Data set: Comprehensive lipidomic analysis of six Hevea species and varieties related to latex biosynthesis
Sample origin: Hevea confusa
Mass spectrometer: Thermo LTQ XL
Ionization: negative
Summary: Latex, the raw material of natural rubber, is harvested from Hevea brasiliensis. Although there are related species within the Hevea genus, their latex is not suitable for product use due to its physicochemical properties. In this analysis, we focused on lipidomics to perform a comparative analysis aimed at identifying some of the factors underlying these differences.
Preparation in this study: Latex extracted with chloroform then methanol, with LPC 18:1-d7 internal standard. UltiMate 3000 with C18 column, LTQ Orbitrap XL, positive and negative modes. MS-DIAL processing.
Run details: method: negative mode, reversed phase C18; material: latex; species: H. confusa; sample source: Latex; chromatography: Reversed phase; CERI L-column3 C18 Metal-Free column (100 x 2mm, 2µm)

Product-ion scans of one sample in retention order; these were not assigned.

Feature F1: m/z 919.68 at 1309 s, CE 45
peaks = {100.55: 77, 112.44: 90, 120.05: 68, 128.42: 83, 157.84: 79, 161.90: 79, 163.69: 90, 176.86: 92, 292.68: 83, 355.66: 71, 356.50: 95, 419.05: 86, 504.35: 78, 513.88: 89, 526.67: 100, 664.39: 91, 766.47: 76}

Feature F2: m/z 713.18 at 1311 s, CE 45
peaks = {106.30: 24, 141.17: 26, 154.51: 24, 154.59: 26, 162.60: 26, 174.77: 26, 213.31: 25, 240.84: 26, 247.50: 25, 299.54: 26, 365.78: 25, 417.48: 27, 443.91: 25, 466.94: 27, 489.22: 30, 525.82: 25, 669.20: 39, 713.18: 100}

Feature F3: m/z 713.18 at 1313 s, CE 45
peaks = {102.14: 29, 106.59: 28, 110.06: 30, 118.37: 28, 124.88: 33, 126.04: 30, 166.31: 28, 172.80: 29, 189.60: 32, 215.57: 34, 270.32: 39, 295.26: 31, 393.03: 31, 568.93: 31, 669.18: 67, 701.72: 28, 713.18: 100}

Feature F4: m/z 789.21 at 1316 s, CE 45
peaks = {103.08: 15, 105.33: 13, 107.73: 14, 133.52: 13, 147.17: 16, 152.06: 13, 153.69: 16, 157.95: 14, 166.69: 14, 167.65: 13, 168.82: 15, 171.61: 18, 214.46: 13, 389.72: 17, 569.65: 14, 677.50: 18, 760.01: 13, 789.21: 100}

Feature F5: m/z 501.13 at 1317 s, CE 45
peaks = {105.21: 34, 132.67: 35, 143.74: 35, 148.32: 35, 150.44: 33, 206.77: 39, 237.82: 36, 247.38: 35, 251.40: 33, 411.10: 38, 429.84: 39, 501.13: 100}

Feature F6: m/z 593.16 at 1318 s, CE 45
peaks = {113.26: 36, 115.87: 38, 124.16: 49, 126.24: 36, 141.02: 36, 169.19: 42, 174.84: 38, 380.05: 43, 388.63: 42, 418.15: 37, 499.80: 37, 578.74: 40, 593.16: 100}

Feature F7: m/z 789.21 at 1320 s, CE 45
peaks = {114.45: 12, 116.96: 13, 131.50: 14, 143.98: 12, 166.92: 12, 171.70: 14, 256.30: 11, 264.93: 14, 349.97: 13, 355.62: 12, 400.37: 14, 504.71: 12, 511.48: 12, 522.52: 13, 700.03: 12, 721.68: 14, 732.38: 12, 789.21: 100}

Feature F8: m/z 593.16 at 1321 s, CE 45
peaks = {100.62: 28, 102.63: 33, 104.33: 31, 114.21: 27, 116.98: 33, 160.24: 29, 182.92: 29, 184.23: 31, 202.55: 36, 216.83: 32, 224.56: 32, 246.13: 30, 251.53: 40, 344.86: 30, 433.85: 29, 577.33: 34, 593.16: 100}

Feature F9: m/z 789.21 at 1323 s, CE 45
peaks = {126.49: 20, 180.54: 18, 197.11: 21, 207.89: 19, 208.95: 17, 231.30: 20, 240.89: 17, 251.03: 16, 258.62: 16, 279.97: 18, 305.35: 20, 357.99: 19, 659.05: 17, 789.21: 100}

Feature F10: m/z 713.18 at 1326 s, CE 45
peaks = {117.07: 19, 117.30: 22, 118.74: 23, 121.32: 21, 143.15: 24, 148.19: 19, 195.21: 23, 200.19: 24, 241.65: 20, 274.56: 22, 311.95: 21, 387.60: 22, 433.57: 21, 508.92: 21, 670.20: 36, 713.18: 100}

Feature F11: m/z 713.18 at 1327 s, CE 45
peaks = {149.27: 21, 151.23: 18, 153.08: 18, 258.18: 19, 396.77: 20, 413.32: 21, 489.54: 20, 669.20: 30, 713.19: 100}

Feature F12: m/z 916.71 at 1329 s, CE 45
peaks = {112.32: 75, 126.82: 86, 149.16: 82, 166.84: 77, 170.02: 77, 170.13: 77, 174.00: 89, 175.89: 75, 221.93: 77, 244.21: 75, 265.62: 85, 286.87: 80, 288.52: 100, 300.17: 73, 426.77: 88, 430.62: 82, 520.56: 74, 619.04: 82}

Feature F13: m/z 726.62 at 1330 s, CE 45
peaks = {105.70: 40, 120.64: 39, 128.43: 37, 134.45: 38, 145.16: 37, 177.40: 42, 194.07: 42, 207.38: 37, 226.00: 36, 241.09: 36, 282.45: 43, 359.96: 37, 396.00: 36, 448.84: 39, 488.62: 36, 515.70: 35, 585.51: 37, 680.63: 100}

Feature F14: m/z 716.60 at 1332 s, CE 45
peaks = {129.62: 19, 158.95: 22, 166.98: 24, 222.38: 23, 246.42: 24, 261.20: 21, 337.06: 25, 350.89: 24, 411.59: 27, 591.03: 30, 599.13: 26, 680.61: 46, 716.60: 100}

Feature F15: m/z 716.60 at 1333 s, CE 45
peaks = {118.10: 25, 120.87: 20, 125.35: 23, 126.75: 25, 133.56: 20, 133.94: 23, 165.33: 21, 219.69: 21, 219.81: 23, 219.88: 23, 255.15: 23, 294.47: 24, 356.32: 26, 540.24: 25, 668.62: 25, 680.62: 38, 716.60: 100}

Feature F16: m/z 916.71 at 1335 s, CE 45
peaks = {107.43: 67, 156.18: 76, 156.25: 75, 163.41: 66, 171.20: 79, 186.82: 79, 197.31: 85, 226.46: 100, 246.24: 77, 255.07: 87, 271.93: 75, 280.96: 70, 336.85: 93, 371.17: 70, 427.04: 73, 559.89: 76, 561.71: 64}

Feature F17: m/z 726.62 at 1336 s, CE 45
peaks = {113.86: 47, 123.59: 42, 135.74: 42, 165.83: 44, 203.75: 45, 205.85: 49, 248.38: 55, 273.02: 42, 285.60: 41, 316.90: 43, 326.66: 42, 329.00: 43, 489.98: 50, 537.74: 55, 676.49: 47, 680.61: 100, 704.22: 43, 721.30: 43}

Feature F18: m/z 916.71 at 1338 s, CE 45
peaks = {100.02: 74, 109.67: 74, 138.31: 78, 152.61: 80, 167.12: 84, 179.45: 81, 208.49: 75, 247.60: 73, 295.23: 79, 337.64: 88, 392.96: 76, 447.52: 79, 474.55: 77, 506.76: 75, 549.74: 80, 622.19: 73, 834.59: 100, 895.69: 96}

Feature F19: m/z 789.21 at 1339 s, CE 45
peaks = {102.26: 13, 145.23: 12, 151.28: 12, 169.77: 11, 170.50: 14, 181.20: 11, 237.59: 12, 242.69: 12, 243.38: 12, 292.35: 13, 382.52: 11, 492.03: 12, 492.79: 12, 591.08: 12, 599.31: 12, 740.89: 12, 761.41: 12, 789.21: 100}

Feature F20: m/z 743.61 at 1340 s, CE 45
peaks = {104.86: 68, 115.86: 74, 122.21: 72, 122.59: 76, 124.24: 81, 137.07: 100, 165.28: 78, 170.84: 76, 173.09: 73, 180.66: 81, 193.18: 84, 232.25: 69, 235.28: 99, 265.98: 84, 316.98: 73, 359.98: 75, 557.09: 97, 721.89: 83}

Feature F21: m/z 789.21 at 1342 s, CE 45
peaks = {101.24: 11, 119.32: 14, 124.88: 11, 135.58: 14, 137.76: 11, 158.33: 12, 214.78: 14, 222.54: 11, 234.03: 13, 323.63: 12, 531.36: 15, 665.43: 14, 673.63: 13, 713.43: 13, 789.21: 100}

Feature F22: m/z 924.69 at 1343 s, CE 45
peaks = {143.33: 81, 146.79: 79, 188.86: 72, 194.67: 65, 204.37: 65, 252.46: 74, 307.49: 61, 351.48: 65, 398.49: 64, 431.14: 69, 522.09: 69, 560.73: 66, 698.84: 74, 878.70: 100}

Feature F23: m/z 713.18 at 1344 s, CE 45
peaks = {114.16: 31, 120.35: 27, 142.29: 23, 143.65: 25, 148.44: 21, 167.39: 23, 202.87: 27, 264.48: 26, 273.72: 25, 342.27: 25, 362.57: 28, 420.37: 26, 423.77: 25, 610.58: 29, 669.19: 68, 670.82: 25, 713.18: 100}

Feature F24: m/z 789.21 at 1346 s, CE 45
peaks = {113.32: 12, 114.01: 11, 182.70: 13, 198.94: 12, 252.59: 13, 267.10: 11, 297.13: 12, 368.77: 11, 407.35: 15, 566.20: 15, 728.98: 12, 740.04: 15, 789.21: 100}

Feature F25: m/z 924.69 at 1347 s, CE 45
peaks = {102.29: 82, 186.48: 70, 214.60: 74, 264.10: 74, 298.38: 67, 306.79: 62, 335.36: 73, 337.81: 61, 345.20: 73, 487.09: 76, 717.24: 78, 878.70: 100}

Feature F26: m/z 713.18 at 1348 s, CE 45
peaks = {111.87: 23, 112.98: 25, 119.91: 23, 120.02: 21, 133.65: 24, 159.84: 25, 202.68: 23, 220.59: 25, 336.63: 25, 347.50: 32, 437.34: 25, 460.53: 27, 669.19: 62, 676.91: 25, 713.18: 100}

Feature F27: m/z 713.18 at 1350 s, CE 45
peaks = {116.84: 26, 117.08: 22, 125.00: 24, 149.02: 25, 164.13: 26, 171.96: 21, 176.53: 24, 235.68: 20, 242.64: 27, 278.01: 22, 339.14: 23, 354.81: 24, 669.18: 55, 670.20: 29, 713.18: 100}

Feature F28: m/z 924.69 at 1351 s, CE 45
peaks = {148.57: 74, 270.06: 99, 423.13: 87, 452.34: 77, 564.26: 85, 572.04: 91, 592.19: 94, 823.47: 100}

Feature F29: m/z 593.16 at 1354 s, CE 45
peaks = {106.28: 38, 128.58: 38, 131.60: 38, 138.78: 34, 144.67: 32, 185.86: 40, 186.25: 31, 191.88: 32, 201.86: 35, 222.16: 32, 309.03: 39, 317.11: 35, 381.34: 36, 492.69: 35, 593.16: 100}

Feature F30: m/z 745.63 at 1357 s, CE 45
peaks = {107.35: 95, 118.19: 83, 131.51: 74, 133.60: 71, 133.60: 70, 140.73: 87, 168.05: 83, 191.90: 76, 200.86: 88, 254.47: 74, 259.87: 82, 311.21: 100, 452.53: 93, 453.23: 95, 474.40: 98, 699.64: 91, 702.76: 93, 745.63: 100}

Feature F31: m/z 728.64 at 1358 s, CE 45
peaks = {103.88: 38, 104.75: 28, 107.58: 35, 112.27: 28, 114.19: 29, 118.22: 37, 143.11: 29, 211.00: 37, 229.32: 32, 236.95: 34, 270.62: 31, 332.66: 29, 356.41: 33, 402.16: 39, 414.07: 43, 539.78: 34, 600.45: 40, 682.64: 100}

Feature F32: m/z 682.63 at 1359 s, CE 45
peaks = {107.45: 10, 121.72: 10, 123.76: 8, 126.08: 10, 128.05: 9, 139.37: 10, 139.55: 10, 164.95: 9, 173.63: 9, 230.71: 9, 247.15: 9, 249.27: 11, 367.39: 9, 402.95: 10, 415.49: 9, 510.84: 9, 682.63: 100}

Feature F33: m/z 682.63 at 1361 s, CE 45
peaks = {109.56: 7, 114.86: 8, 118.03: 7, 129.10: 7, 140.78: 7, 145.29: 7, 159.78: 7, 199.97: 8, 275.58: 9, 287.08: 9, 311.32: 7, 367.43: 7, 397.04: 7, 466.54: 9, 508.71: 10, 557.10: 8, 682.63: 100}

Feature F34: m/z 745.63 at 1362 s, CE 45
peaks = {101.51: 33, 103.63: 44, 112.87: 35, 114.86: 29, 115.15: 33, 116.06: 46, 127.77: 34, 131.05: 33, 139.14: 34, 150.65: 32, 170.71: 34, 171.80: 34, 182.97: 34, 283.21: 37, 286.99: 36, 368.86: 39, 580.04: 35, 745.62: 100}

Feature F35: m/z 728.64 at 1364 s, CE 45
peaks = {111.35: 16, 112.30: 16, 114.73: 16, 124.06: 17, 125.60: 19, 128.05: 19, 131.74: 16, 132.24: 17, 134.28: 16, 140.96: 18, 199.31: 18, 244.17: 16, 263.94: 17, 314.11: 18, 330.15: 19, 412.42: 16, 563.18: 22, 682.64: 100}

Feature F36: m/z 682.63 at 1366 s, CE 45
peaks = {120.75: 7, 122.73: 7, 128.02: 8, 130.18: 7, 132.53: 7, 142.36: 7, 184.38: 7, 187.96: 7, 202.41: 8, 216.10: 8, 389.82: 6, 487.29: 8, 494.34: 8, 682.63: 100}

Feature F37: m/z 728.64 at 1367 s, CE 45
peaks = {109.99: 19, 110.95: 15, 112.57: 15, 126.32: 16, 128.76: 15, 138.80: 16, 154.02: 18, 239.05: 16, 241.43: 19, 262.52: 15, 375.05: 15, 403.22: 17, 519.37: 15, 618.19: 15, 682.63: 100}

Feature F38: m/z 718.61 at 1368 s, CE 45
peaks = {103.29: 25, 106.29: 28, 129.99: 24, 155.06: 26, 204.70: 23, 229.44: 23, 234.35: 26, 236.49: 29, 238.67: 26, 261.91: 25, 371.08: 29, 467.98: 25, 492.29: 27, 502.10: 29, 517.55: 32, 530.99: 27, 682.64: 51, 718.61: 100}

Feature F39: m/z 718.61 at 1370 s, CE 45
peaks = {100.76: 79, 110.65: 81, 147.19: 90, 164.96: 85, 172.38: 75, 213.50: 100, 290.70: 85, 338.83: 81, 372.84: 75, 489.34: 76, 512.08: 92, 582.31: 93, 587.05: 74}

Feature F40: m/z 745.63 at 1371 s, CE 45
peaks = {112.02: 80, 118.53: 100, 148.23: 65, 161.25: 88, 211.24: 80, 238.86: 70, 259.98: 85, 287.02: 86, 450.25: 74, 602.45: 75, 732.57: 78}

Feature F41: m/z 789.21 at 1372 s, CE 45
peaks = {121.11: 14, 155.04: 14, 164.25: 12, 180.43: 12, 242.05: 14, 256.37: 13, 320.15: 14, 343.27: 12, 386.98: 14, 415.41: 12, 415.45: 14, 455.89: 13, 502.46: 12, 683.80: 15, 789.21: 100}

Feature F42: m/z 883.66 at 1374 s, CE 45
peaks = {107.86: 61, 110.58: 54, 128.09: 50, 128.62: 52, 157.88: 56, 202.51: 51, 231.52: 53, 237.35: 53, 293.89: 53, 322.53: 56, 350.77: 49, 388.57: 52, 465.79: 52, 499.21: 49, 672.07: 49, 678.80: 58, 881.25: 90, 883.67: 100}

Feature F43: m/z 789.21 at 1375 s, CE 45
peaks = {106.22: 10, 133.00: 12, 315.32: 11, 331.34: 11, 378.36: 9, 381.40: 10, 408.37: 13, 426.35: 11, 440.76: 12, 532.64: 10, 712.47: 11, 789.21: 100}

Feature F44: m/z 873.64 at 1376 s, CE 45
peaks = {100.82: 86, 104.74: 85, 104.86: 82, 116.11: 80, 124.97: 80, 130.57: 89, 132.30: 86, 135.71: 79, 139.71: 79, 142.77: 83, 194.55: 78, 211.50: 96, 340.72: 90, 354.60: 89, 407.60: 95, 511.51: 100, 574.28: 90, 764.07: 89}

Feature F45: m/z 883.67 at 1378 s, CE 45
peaks = {105.07: 45, 123.12: 41, 146.47: 37, 184.40: 35, 187.56: 41, 194.43: 37, 198.05: 38, 228.48: 38, 276.73: 37, 376.46: 36, 419.93: 35, 436.74: 41, 443.15: 37, 445.41: 35, 492.15: 36, 581.54: 37, 869.50: 40, 883.66: 100}

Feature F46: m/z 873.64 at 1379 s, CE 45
peaks = {102.39: 94, 104.67: 80, 108.09: 70, 128.88: 76, 155.48: 80, 164.99: 80, 166.98: 82, 266.20: 83, 402.43: 79, 420.98: 81, 453.24: 100, 636.10: 79, 704.80: 96}

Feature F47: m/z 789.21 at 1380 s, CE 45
peaks = {104.86: 13, 116.39: 13, 126.55: 14, 140.40: 18, 149.70: 12, 152.44: 12, 154.49: 11, 176.29: 14, 190.18: 16, 223.84: 14, 252.06: 13, 301.99: 12, 316.79: 11, 432.87: 15, 628.23: 13, 789.22: 100}

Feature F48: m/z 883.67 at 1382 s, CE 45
peaks = {118.00: 55, 118.27: 49, 124.63: 45, 128.35: 52, 134.19: 50, 147.35: 41, 157.07: 51, 159.27: 48, 161.23: 48, 169.08: 51, 222.43: 60, 313.92: 44, 338.46: 43, 338.50: 46, 506.18: 46, 666.18: 53, 854.62: 48, 883.67: 100}

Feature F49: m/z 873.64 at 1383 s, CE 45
peaks = {107.00: 91, 117.10: 100, 117.44: 86, 123.88: 92, 127.12: 83, 166.97: 90, 189.33: 90, 199.00: 93, 261.60: 93, 370.23: 95, 439.16: 91, 585.55: 83, 676.40: 86, 696.14: 95, 699.39: 85, 722.13: 94}

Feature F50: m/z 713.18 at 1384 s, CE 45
peaks = {106.89: 30, 107.50: 25, 109.58: 24, 185.75: 27, 192.90: 26, 218.25: 25, 236.56: 27, 259.21: 34, 274.04: 25, 370.18: 28, 381.86: 24, 450.30: 25, 457.75: 27, 529.29: 25, 554.30: 27, 669.18: 35, 679.50: 24, 713.18: 100}

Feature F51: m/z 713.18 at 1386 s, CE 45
peaks = {102.75: 28, 167.11: 32, 184.72: 27, 219.33: 28, 231.62: 31, 247.31: 27, 248.99: 29, 259.70: 31, 261.54: 29, 271.24: 27, 291.11: 30, 298.84: 28, 333.77: 27, 336.38: 31, 451.57: 33, 475.28: 29, 669.18: 73, 713.18: 100}

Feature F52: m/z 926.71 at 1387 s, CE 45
peaks = {103.21: 44, 110.16: 43, 110.37: 48, 114.03: 48, 116.89: 49, 144.86: 48, 150.99: 49, 157.61: 47, 158.05: 54, 178.09: 43, 186.05: 46, 210.69: 45, 245.82: 43, 297.47: 44, 308.35: 48, 616.99: 56, 789.67: 50, 880.71: 100}

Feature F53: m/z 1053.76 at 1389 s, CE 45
peaks = {107.11: 39, 110.87: 39, 152.10: 36, 167.65: 41, 174.50: 43, 188.23: 38, 237.11: 37, 280.68: 41, 362.39: 36, 401.45: 42, 416.38: 39, 419.34: 35, 438.31: 36, 526.32: 45, 600.22: 35, 663.61: 41, 897.98: 38, 1053.76: 100}

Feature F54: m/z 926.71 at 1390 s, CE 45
peaks = {108.14: 94, 113.06: 72, 115.99: 78, 117.55: 92, 117.57: 100, 144.38: 85, 148.62: 96, 149.37: 73, 162.26: 68, 191.81: 74, 272.35: 84, 448.67: 75, 567.52: 78, 581.00: 79, 614.77: 84, 703.43: 77, 880.70: 85}

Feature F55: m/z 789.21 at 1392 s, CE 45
peaks = {122.76: 14, 163.65: 13, 231.28: 16, 250.43: 14, 454.40: 19, 511.31: 14, 557.07: 14, 789.21: 100}

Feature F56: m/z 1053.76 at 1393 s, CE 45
peaks = {107.48: 88, 111.54: 87, 141.13: 99, 146.02: 89, 172.56: 94, 175.18: 85, 177.59: 85, 178.83: 86, 187.88: 88, 204.75: 92, 225.55: 100, 236.32: 85, 265.14: 85, 269.94: 91, 330.02: 96, 438.68: 86, 583.12: 90, 925.87: 86}

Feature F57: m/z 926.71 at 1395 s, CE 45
peaks = {107.72: 74, 126.62: 77, 128.84: 78, 156.36: 95, 247.55: 88, 264.31: 94, 310.28: 73, 332.60: 78, 348.83: 89, 387.24: 90, 738.73: 100, 795.06: 72}

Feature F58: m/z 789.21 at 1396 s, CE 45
peaks = {110.05: 12, 119.62: 11, 131.29: 11, 141.56: 12, 151.57: 13, 157.02: 12, 213.02: 11, 237.73: 12, 254.85: 13, 266.78: 13, 282.40: 12, 330.11: 14, 448.55: 12, 565.76: 13, 751.54: 13, 757.15: 10, 789.21: 100}

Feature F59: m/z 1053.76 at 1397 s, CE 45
peaks = {115.53: 83, 129.83: 88, 153.56: 75, 155.24: 78, 168.79: 78, 177.55: 97, 182.02: 81, 184.60: 78, 186.92: 79, 189.36: 87, 193.41: 79, 200.04: 79, 226.06: 80, 325.42: 100, 358.50: 88, 585.35: 84, 701.18: 73, 845.48: 78}

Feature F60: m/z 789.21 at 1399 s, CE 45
peaks = {102.73: 10, 111.80: 11, 128.47: 12, 146.18: 12, 217.49: 14, 236.88: 13, 242.84: 11, 246.97: 11, 276.33: 11, 305.02: 12, 320.13: 14, 333.89: 10, 434.51: 11, 538.87: 10, 618.97: 12, 645.28: 16, 727.63: 13, 789.21: 100}

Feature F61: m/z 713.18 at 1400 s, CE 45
peaks = {107.40: 20, 117.43: 23, 118.76: 27, 126.00: 20, 127.68: 21, 128.40: 22, 161.20: 24, 173.54: 22, 181.17: 24, 213.70: 24, 232.20: 21, 287.82: 21, 299.32: 22, 350.31: 26, 414.10: 21, 669.19: 55, 670.20: 35, 713.17: 100}

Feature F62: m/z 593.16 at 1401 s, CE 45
peaks = {103.96: 27, 112.16: 28, 113.35: 30, 138.78: 26, 142.45: 26, 151.29: 31, 163.79: 26, 179.41: 26, 204.51: 28, 207.91: 29, 225.11: 29, 241.67: 32, 292.21: 27, 375.48: 27, 410.34: 29, 512.70: 34, 593.16: 100}

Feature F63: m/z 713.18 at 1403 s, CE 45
peaks = {112.71: 31, 119.42: 31, 124.93: 26, 135.02: 31, 140.37: 30, 163.80: 32, 213.04: 36, 284.46: 35, 347.27: 30, 396.86: 24, 446.05: 31, 537.05: 33, 543.74: 32, 669.19: 39, 713.18: 100}

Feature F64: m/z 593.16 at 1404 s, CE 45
peaks = {110.42: 31, 120.39: 31, 136.31: 28, 144.67: 28, 149.03: 30, 149.40: 28, 255.08: 31, 372.65: 31, 430.00: 33, 449.42: 30, 508.31: 30, 553.33: 31, 593.16: 100}

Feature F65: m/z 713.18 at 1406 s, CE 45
peaks = {107.34: 27, 123.89: 26, 140.66: 30, 167.55: 23, 505.55: 23, 595.22: 30, 612.00: 24, 669.19: 42, 713.18: 100}

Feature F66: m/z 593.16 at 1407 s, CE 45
peaks = {103.16: 33, 104.86: 28, 113.63: 30, 118.31: 33, 128.36: 34, 165.93: 26, 182.20: 28, 188.74: 31, 204.94: 34, 248.06: 32, 278.36: 28, 279.93: 29, 283.64: 29, 421.58: 30, 470.37: 30, 567.84: 30, 593.16: 100}

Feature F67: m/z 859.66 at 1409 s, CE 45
peaks = {108.86: 83, 116.81: 100, 132.80: 84, 162.47: 85, 166.23: 95, 181.47: 98, 205.02: 93, 256.72: 95, 265.56: 87, 418.79: 77, 480.90: 95, 534.39: 99, 665.03: 87, 755.84: 82}

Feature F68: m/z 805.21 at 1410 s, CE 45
peaks = {104.98: 42, 133.75: 38, 135.37: 38, 187.54: 38, 196.51: 45, 237.04: 40, 256.08: 45, 304.16: 45, 351.09: 38, 392.01: 44, 475.94: 48, 511.49: 51, 517.96: 44, 582.41: 46, 614.21: 46, 685.02: 40, 782.93: 38, 805.21: 100}

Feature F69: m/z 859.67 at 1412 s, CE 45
peaks = {114.14: 55, 125.28: 59, 132.69: 66, 147.80: 55, 198.20: 58, 202.31: 55, 354.57: 62, 667.51: 67, 733.90: 54, 833.35: 59, 859.66: 100}

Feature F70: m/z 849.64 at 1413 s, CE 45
peaks = {124.49: 88, 159.11: 77, 160.12: 91, 180.92: 84, 183.65: 94, 190.09: 100, 210.34: 88, 295.08: 87, 329.52: 91, 492.59: 89, 606.06: 85}

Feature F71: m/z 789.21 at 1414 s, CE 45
peaks = {119.11: 15, 128.20: 15, 137.44: 13, 190.09: 14, 192.18: 14, 296.39: 14, 365.54: 13, 402.99: 16, 419.62: 14, 507.38: 14, 656.14: 13, 748.02: 16, 789.21: 100}

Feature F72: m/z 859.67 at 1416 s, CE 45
peaks = {103.97: 32, 113.39: 32, 118.71: 30, 125.57: 31, 138.54: 36, 158.91: 29, 179.66: 33, 203.21: 32, 269.67: 42, 275.20: 30, 300.03: 32, 317.50: 32, 319.46: 33, 332.14: 34, 366.10: 32, 551.60: 32, 677.23: 38, 859.66: 100}

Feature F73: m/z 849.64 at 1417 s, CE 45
peaks = {101.86: 94, 116.49: 84, 120.73: 85, 145.36: 100, 147.51: 80, 161.48: 83, 180.65: 96, 243.42: 94, 350.84: 90, 370.92: 82, 537.33: 96, 545.95: 84, 548.67: 90, 554.15: 86, 747.03: 98, 809.71: 77, 841.77: 96}

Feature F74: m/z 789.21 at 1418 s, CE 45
peaks = {100.20: 16, 104.78: 14, 105.72: 13, 112.27: 13, 121.88: 13, 145.84: 17, 160.49: 13, 167.26: 12, 227.95: 14, 233.44: 13, 248.87: 12, 261.94: 16, 264.05: 13, 288.68: 16, 384.85: 14, 445.13: 13, 703.06: 14, 789.21: 100}
